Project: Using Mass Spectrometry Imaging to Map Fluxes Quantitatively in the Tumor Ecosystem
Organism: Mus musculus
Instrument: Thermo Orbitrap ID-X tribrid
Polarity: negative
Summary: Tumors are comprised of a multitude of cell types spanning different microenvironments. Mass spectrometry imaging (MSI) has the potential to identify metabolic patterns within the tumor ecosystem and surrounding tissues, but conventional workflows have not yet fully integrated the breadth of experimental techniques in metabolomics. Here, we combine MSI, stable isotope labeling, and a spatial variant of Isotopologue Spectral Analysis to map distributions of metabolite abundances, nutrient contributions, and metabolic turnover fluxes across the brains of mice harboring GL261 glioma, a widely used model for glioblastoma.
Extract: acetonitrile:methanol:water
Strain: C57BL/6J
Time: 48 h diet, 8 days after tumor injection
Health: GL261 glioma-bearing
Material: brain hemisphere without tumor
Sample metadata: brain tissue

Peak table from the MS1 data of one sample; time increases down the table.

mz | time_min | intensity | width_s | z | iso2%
124.040 | 13.79 | 2.4e3 | 18 | - | -
488.737 | 13.79 | 2.1e3 | 14 | - | -
450.781 | 13.79 | 2.0e3 | 16 | - | -
94.983 | 13.79 | 1.9e3 | 18 | - | -
115.040 | 13.79 | 1.8e3 | 18 | - | -
179.056 | 13.79 | 1.8e3 | 27 | - | -
161.945 | 13.79 | 1.7e3 | 24 | - | -
502.744 | 13.79 | 1.7e3 | 12 | - | -
114.936 | 13.79 | 1.7e3 | 22 | - | -
157.123 | 13.82 | 4.9e3 | 30 | 1 | -
464.788 | 13.82 | 4.2e3 | 12 | - | -
372.806 | 13.82 | 3.7e3 | 14 | - | -
75.009 | 13.82 | 2.8e3 | 20 | - | -
74.025 | 13.82 | 2.8e3 | 16 | - | -
486.770 | 13.82 | 2.6e3 | 14 | - | -
94.001 | 13.82 | 2.3e3 | 53 | - | -
334.851 | 13.82 | 1.8e3 | 16 | - | -
162.940 | 13.82 | 1.7e3 | 8 | - | -
76.969 | 13.86 | 7.2e3 | 18 | - | -
91.021 | 13.89 | 3.3e4 | 14 | 1 | -
94.980 | 13.89 | 2.9e4 | 10 | - | -
388.877 | 13.89 | 9.2e3 | 18 | - | -
144.975 | 13.89 | 8.5e3 | 12 | - | -
426.832 | 13.89 | 6.0e3 | 12 | - | -
448.815 | 13.89 | 4.9e3 | 12 | - | -
216.922 | 13.89 | 2.9e3 | 8 | - | -
80.965 | 13.89 | 2.5e3 | 16 | - | -
115.040 | 13.89 | 1.8e3 | 20 | - | -
126.905 | 13.93 | 1.1e4 | 97 | - | -
87.009 | 13.93 | 5.5e3 | 12 | - | -
134.047 | 13.93 | 5.0e3 | 80 | - | -
204.913 | 13.93 | 3.1e3 | 12 | - | -
148.040 | 13.93 | 2.6e3 | 51 | - | -
296.895 | 13.93 | 2.5e3 | 18 | - | -
252.905 | 13.93 | 2.4e3 | 14 | - | -
470.796 | 13.93 | 2.3e3 | 10 | - | -
105.044 | 13.93 | 2.2e3 | 24 | - | -
111.020 | 13.93 | 1.9e3 | 43 | - | -
340.858 | 13.93 | 1.7e3 | 10 | - | -
272.879 | 13.93 | 1.6e3 | 18 | - | -
112.986 | 13.96 | 1.2e4 | 28 | - | -
191.020 | 13.96 | 1.0e4 | 6 | - | -
410.859 | 13.96 | 6.5e3 | 16 | - | -
96.977 | 13.96 | 4.8e3 | 12 | - | -
91.040 | 13.96 | 4.2e3 | 32 | - | -
121.041 | 13.96 | 3.5e3 | 8 | - | -
96.009 | 13.96 | 2.3e3 | 52 | - | -
82.030 | 13.96 | 1.9e3 | 10 | - | -
100.040 | 13.96 | 1.8e3 | 20 | - | -
117.019 | 13.96 | 1.8e3 | 42 | - | -
608.805 | 13.96 | 1.7e3 | 12 | - | -
101.024 | 13.99 | 1.7e4 | 133 | - | -
194.906 | 13.99 | 1.3e4 | 28 | - | -
99.926 | 13.99 | 7.4e3 | 8 | - | -
176.961 | 13.99 | 6.4e3 | 22 | - | -
90.971 | 13.99 | 4.9e3 | 12 | - | -
432.841 | 13.99 | 4.5e3 | 14 | - | -
274.887 | 13.99 | 4.3e3 | 14 | - | -
138.935 | 13.99 | 3.4e3 | 22 | - | -
117.929 | 13.99 | 3.4e3 | 10 | - | -
130.087 | 13.99 | 3.1e3 | 10 | - | -
135.045 | 13.99 | 2.7e3 | 53 | - | -
564.840 | 13.99 | 2.7e3 | 20 | - | -
88.988 | 13.99 | 2.5e3 | 24 | - | -
120.972 | 13.99 | 1.9e3 | 18 | - | -
78.959 | 14.03 | 3.1e4 | 10 | - | -
133.014 | 14.03 | 6.8e3 | 26 | - | -
234.920 | 14.03 | 3.8e3 | 10 | - | -
166.957 | 14.03 | 3.3e3 | 56 | - | -
586.822 | 14.03 | 3.0e3 | 14 | - | -
74.025 | 14.03 | 2.6e3 | 10 | - | -
118.009 | 14.03 | 2.0e3 | 10 | - | -
215.937 | 14.03 | 2.0e3 | 24 | - | -
142.051 | 14.03 | 1.9e3 | 26 | - | -
191.020 | 14.06 | 1.4e4 | 26 | - | -
83.025 | 14.06 | 5.4e3 | 12 | - | -
256.947 | 14.06 | 2.6e3 | 48 | - | -
350.913 | 14.06 | 2.4e3 | 8 | - | -
116.072 | 14.06 | 2.3e3 | 58 | - | -
114.936 | 14.06 | 1.7e3 | 34 | - | -
102.056 | 14.09 | 3.6e3 | 22 | - | -
154.960 | 14.09 | 2.1e3 | 18 | - | -
91.031 | 14.13 | 5.2e3 | 12 | - | -
75.009 | 14.13 | 3.6e3 | 10 | - | -
124.040 | 14.13 | 2.1e3 | 8 | - | -
82.030 | 14.13 | 1.9e3 | 14 | - | -
142.051 | 14.13 | 1.8e3 | 8 | - | -
75.962 | 14.16 | 3.9e3 | 30 | - | -
74.025 | 14.16 | 2.6e3 | 34 | - | -
74.994 | 14.16 | 1.9e3 | 38 | - | -
121.041 | 14.19 | 3.8e3 | 16 | - | -
172.958 | 14.19 | 2.8e3 | 36 | - | -
170.997 | 14.19 | 1.8e3 | 16 | - | -
179.056 | 14.19 | 1.7e3 | 14 | - | -
76.970 | 14.23 | 3.3e4 | 20 | - | -
103.039 | 14.23 | 3.2e4 | 10 | - | -
85.030 | 14.23 | 4.7e3 | 50 | - | -
148.040 | 14.23 | 3.1e3 | 51 | - | -
87.045 | 14.23 | 2.3e3 | 20 | - | -
218.921 | 14.23 | 2.1e3 | 24 | - | -
234.936 | 14.26 | 3.6e4 | 127 | - | -
350.913 | 14.26 | 3.0e3 | 16 | - | -
192.023 | 14.26 | 1.9e3 | 26 | - | -
166.054 | 14.29 | 6.6e3 | 38 | - | -
134.047 | 14.29 | 5.4e3 | 24 | - | -
96.970 | 14.29 | 3.1e3 | 64 | - | -
135.045 | 14.29 | 2.5e3 | 18 | - | -
200.953 | 14.29 | 1.9e3 | 44 | - | -
172.970 | 14.29 | 1.7e3 | 30 | - | -
133.014 | 14.32 | 6.5e3 | 18 | - | -
130.087 | 14.32 | 3.5e3 | 26 | - | -
96.960 | 14.32 | 3.3e3 | 55 | - | -
100.040 | 14.32 | 1.9e3 | 34 | - | -
115.040 | 14.32 | 1.8e3 | 14 | - | -
94.993 | 14.36 | 3.0e4 | 34 | - | -
85.030 | 14.36 | 4.5e3 | 22 | - | -
107.934 | 14.36 | 3.7e3 | 24 | - | -
118.009 | 14.36 | 2.6e3 | 18 | - | -
116.035 | 14.36 | 2.3e3 | 38 | - | -
172.970 | 14.36 | 2.2e3 | 67 | - | -
215.937 | 14.36 | 1.9e3 | 30 | - | -
88.040 | 14.39 | 6.5e3 | 40 | - | -
87.009 | 14.39 | 6.3e3 | 26 | - | -
91.040 | 14.39 | 4.2e3 | 24 | - | -
75.009 | 14.39 | 3.8e3 | 18 | - | -
102.056 | 14.39 | 3.3e3 | 53 | - | -
80.965 | 14.39 | 2.9e3 | 26 | - | -
97.041 | 14.39 | 2.3e3 | 20 | - | -
117.019 | 14.39 | 1.9e3 | 12 | - | -
86.025 | 14.39 | 1.7e3 | 68 | - | -
374.879 | 14.42 | 1.4e4 | 118 | - | -
75.962 | 14.42 | 4.1e3 | 26 | - | -
178.051 | 14.42 | 4.1e3 | 18 | - | -
350.914 | 14.46 | 3.7e3 | 24 | - | -
352.925 | 14.46 | 1.8e3 | 53 | - | -
191.020 | 14.49 | 1.2e4 | 18 | - | -
93.000 | 14.49 | 6.3e3 | 10 | - | -
234.920 | 14.49 | 5.7e3 | 44 | - | -
125.900 | 14.49 | 4.7e3 | 42 | - | -
138.935 | 14.49 | 3.8e3 | 67 | - | -
154.960 | 14.49 | 3.3e3 | 30 | - | -
216.922 | 14.49 | 3.2e3 | 57 | - | -
234.932 | 14.49 | 2.7e3 | 58 | - | -
594.807 | 14.49 | 2.3e3 | 71 | - | -
115.040 | 14.49 | 2.2e3 | 18 | - | -
91.021 | 14.52 | 3.2e4 | 34 | - | -
94.993 | 14.52 | 3.2e4 | 22 | - | -
101.024 | 14.52 | 2.1e4 | 36 | - | -
118.009 | 14.52 | 2.5e3 | 14 | - | -
96.009 | 14.52 | 2.0e3 | 14 | - | -
122.967 | 14.52 | 2.0e3 | 34 | - | -
89.024 | 14.56 | 1.5e4 | 8 | - | -
94.992 | 14.56 | 4.2e3 | 32 | - | -
83.025 | 14.59 | 6.2e3 | 10 | - | -
87.045 | 14.59 | 2.2e3 | 12 | - | -
76.970 | 14.62 | 3.3e4 | 26 | - | -
176.961 | 14.62 | 6.6e3 | 49 | - | -
91.031 | 14.62 | 4.5e3 | 40 | - | -
102.020 | 14.62 | 1.9e3 | 63 | - | -
92.034 | 14.65 | 2.4e4 | 36 | - | -
92.025 | 14.65 | 5.3e3 | 37 | - | -
157.123 | 14.65 | 4.8e3 | 40 | 1 | -
120.972 | 14.65 | 2.6e3 | 71 | - | -
100.040 | 14.65 | 2.0e3 | 32 | - | -
97.041 | 14.65 | 1.9e3 | 24 | - | -
175.960 | 14.69 | 6.2e3 | 60 | - | -
162.982 | 14.69 | 2.6e3 | 28 | - | -
116.072 | 14.69 | 2.3e3 | 12 | - | -
179.056 | 14.69 | 2.0e3 | 47 | - | -
169.098 | 14.69 | 1.7e3 | 12 | - | -
121.041 | 14.72 | 4.3e3 | 34 | - | -
550.843 | 14.72 | 2.9e3 | 75 | - | -
166.054 | 14.75 | 7.2e3 | 28 | - | -
135.045 | 14.75 | 2.9e3 | 18 | - | -
95.980 | 14.79 | 7.7e3 | 45 | - | -
572.824 | 14.79 | 3.1e3 | 45 | - | -
200.953 | 14.79 | 2.6e3 | 30 | - | -
94.001 | 14.79 | 2.2e3 | 34 | - | -
114.936 | 14.79 | 1.9e3 | 20 | - | -
174.953 | 14.82 | 1.4e4 | 18 | - | -
121.029 | 14.82 | 3.5e3 | 116 | - | -
154.960 | 14.82 | 3.5e3 | 28 | - | -
92.022 | 14.85 | 1.1e4 | 72 | - | -
87.009 | 14.85 | 5.5e3 | 30 | - | -
94.993 | 14.88 | 3.4e4 | 8 | - | -
76.970 | 14.88 | 3.2e4 | 12 | - | -
116.928 | 14.88 | 7.4e3 | 14 | - | -
83.025 | 14.88 | 7.1e3 | 24 | - | -
96.970 | 14.88 | 3.1e3 | 16 | - | -
93.019 | 14.92 | 6.6e3 | 18 | - | -
98.025 | 14.92 | 5.1e3 | 28 | - | -
142.051 | 14.92 | 2.3e3 | 55 | - | -
87.045 | 14.92 | 2.0e3 | 43 | - | -
96.977 | 14.95 | 5.3e3 | 87 | - | -
94.992 | 14.95 | 5.2e3 | 34 | - | -
157.949 | 14.95 | 4.2e3 | 20 | - | -
75.962 | 14.95 | 3.7e3 | 20 | - | -
166.957 | 14.95 | 2.9e3 | 28 | - | -
80.965 | 14.95 | 2.8e3 | 34 | - | -
85.030 | 14.98 | 4.5e3 | 35 | - | -
124.040 | 14.98 | 3.0e3 | 73 | - | -
74.025 | 14.98 | 2.9e3 | 67 | - | -
172.958 | 14.98 | 2.5e3 | 22 | - | -
111.020 | 14.98 | 2.2e3 | 20 | - | -
94.993 | 15.02 | 3.3e4 | 8 | - | -
87.009 | 15.02 | 5.5e3 | 16 | - | -
134.047 | 15.02 | 5.3e3 | 41 | - | -
107.934 | 15.02 | 4.6e3 | 41 | - | -
195.906 | 15.02 | 4.4e3 | 10 | - | -
75.009 | 15.02 | 4.3e3 | 28 | - | -
154.947 | 15.02 | 3.6e3 | 29 | - | -
117.929 | 15.02 | 3.4e3 | 8 | - | -
118.009 | 15.02 | 2.7e3 | 39 | - | -
116.959 | 15.02 | 2.3e3 | 8 | - | -
96.009 | 15.02 | 2.2e3 | 26 | - | -
494.844 | 15.02 | 1.9e3 | 35 | - | -
125.900 | 15.05 | 4.9e3 | 34 | - | -
560.840 | 15.05 | 2.4e3 | 10 | - | -
82.030 | 15.08 | 2.4e3 | 93 | - | -
89.024 | 15.11 | 1.5e4 | 8 | - | -
216.922 | 15.11 | 2.7e3 | 16 | - | -
115.040 | 15.15 | 2.3e3 | 33 | - | -
86.025 | 15.15 | 1.9e3 | 26 | - | -
96.970 | 15.18 | 2.7e3 | 16 | - | -
144.975 | 15.21 | 6.2e3 | 10 | - | -
75.962 | 15.21 | 3.3e3 | 18 | - | -
95.980 | 15.25 | 8.0e3 | 12 | - | -
93.019 | 15.25 | 6.3e3 | 10 | - | -
121.041 | 15.25 | 4.1e3 | 16 | - | -
96.960 | 15.25 | 3.1e3 | 26 | - | -
102.056 | 15.25 | 2.7e3 | 14 | - | -
97.041 | 15.25 | 2.3e3 | 35 | - | -
99.926 | 15.25 | 2.1e3 | 33 | - | -
111.020 | 15.25 | 2.0e3 | 14 | - | -
87.003 | 15.25 | 1.9e3 | 12 | - | -
166.054 | 15.28 | 7.4e3 | 28 | - | -
154.960 | 15.28 | 2.7e3 | 12 | - | -
746.812 | 15.28 | 2.2e3 | 22 | - | -
117.019 | 15.28 | 2.1e3 | 18 | - | -
179.056 | 15.28 | 1.9e3 | 12 | - | -
76.970 | 15.31 | 3.2e4 | 26 | - | -
92.034 | 15.31 | 2.6e4 | 18 | - | -
116.035 | 15.31 | 2.4e3 | 63 | - | -
142.051 | 15.31 | 1.9e3 | 16 | - | -
94.993 | 15.34 | 2.8e4 | 29 | - | -
133.014 | 15.34 | 6.8e3 | 29 | - | -
88.040 | 15.34 | 6.2e3 | 41 | - | -
107.934 | 15.34 | 5.6e3 | 18 | - | -
91.031 | 15.34 | 4.4e3 | 33 | - | -
80.965 | 15.34 | 3.5e3 | 20 | - | -
96.970 | 15.34 | 2.9e3 | 8 | - | -
116.072 | 15.34 | 2.2e3 | 39 | - | -
91.021 | 15.38 | 3.6e4 | 22 | - | -
548.867 | 15.38 | 1.2e4 | 118 | - | -
154.960 | 15.38 | 3.4e3 | 12 | - | -
135.045 | 15.38 | 2.6e3 | 39 | - | -
127.897 | 15.38 | 2.3e3 | 59 | - | -
87.003 | 15.38 | 2.2e3 | 10 | - | -
105.044 | 15.38 | 2.1e3 | 31 | - | -
134.047 | 15.41 | 5.5e3 | 29 | - | -
125.900 | 15.41 | 5.0e3 | 43 | - | -
75.962 | 15.44 | 3.9e3 | 12 | - | -
166.054 | 15.47 | 7.4e3 | 24 | - | -
144.975 | 15.47 | 6.2e3 | 10 | - | -
133.014 | 15.47 | 5.5e3 | 8 | - | -
91.031 | 15.47 | 4.3e3 | 12 | - | -
138.935 | 15.47 | 3.9e3 | 26 | - | -
96.970 | 15.47 | 3.3e3 | 35 | - | -
114.936 | 15.47 | 2.9e3 | 31 | - | -
116.959 | 15.47 | 2.6e3 | 39 | - | -
162.982 | 15.47 | 2.6e3 | 57 | - | -
142.051 | 15.47 | 1.7e3 | 8 | - | -
112.052 | 15.51 | 1.1e4 | 12 | - | -
92.025 | 15.51 | 4.1e3 | 12 | - | -
121.041 | 15.51 | 3.8e3 | 24 | - | -
116.927 | 15.51 | 2.8e3 | 8 | - | -
96.009 | 15.51 | 2.7e3 | 27 | - | -
157.123 | 15.54 | 5.4e3 | 29 | - | -
166.957 | 15.54 | 2.9e3 | 37 | - | -
102.056 | 15.54 | 2.8e3 | 28 | - | -
88.988 | 15.54 | 2.0e3 | 14 | - | -
86.025 | 15.54 | 1.9e3 | 12 | - | -
550.830 | 15.54 | 1.8e3 | 41 | - | -
76.970 | 15.57 | 3.3e4 | 18 | - | -
86.975 | 15.57 | 1.5e4 | 53 | - | -
526.885 | 15.57 | 1.2e4 | 108 | - | -
114.936 | 15.57 | 2.4e3 | 16 | - | -
116.072 | 15.57 | 2.3e3 | 16 | - | -
117.019 | 15.57 | 2.1e3 | 18 | - | -
97.041 | 15.57 | 1.9e3 | 16 | - | -
560.835 | 15.57 | 1.8e3 | 24 | - | -
75.009 | 15.60 | 3.3e3 | 16 | - | -
196.867 | 15.60 | 1.9e3 | 27 | - | -
91.021 | 15.64 | 3.5e4 | 26 | - | -
94.980 | 15.64 | 2.6e4 | 10 | - | -
95.980 | 15.64 | 7.4e3 | 22 | - | -
120.972 | 15.64 | 2.4e3 | 20 | - | -
142.051 | 15.64 | 1.8e3 | 16 | - | -
75.962 | 15.70 | 3.6e3 | 10 | - | -
274.882 | 15.74 | 9.5e3 | 59 | - | -
133.014 | 15.74 | 6.6e3 | 16 | - | -
117.929 | 15.74 | 5.6e3 | 8 | - | -
195.906 | 15.74 | 4.8e3 | 12 | - | -
134.047 | 15.74 | 4.8e3 | 12 | - | -
87.003 | 15.74 | 2.9e3 | 20 | - | -
154.947 | 15.74 | 2.7e3 | 28 | - | -
350.914 | 15.80 | 4.2e3 | 57 | - | -
724.830 | 15.80 | 2.0e3 | 35 | - | -
83.025 | 15.83 | 7.0e3 | 12 | - | -
179.056 | 15.83 | 2.1e3 | 12 | - | -
80.965 | 15.87 | 2.9e3 | 32 | - | -
172.958 | 15.90 | 5.9e3 | 20 | - | -
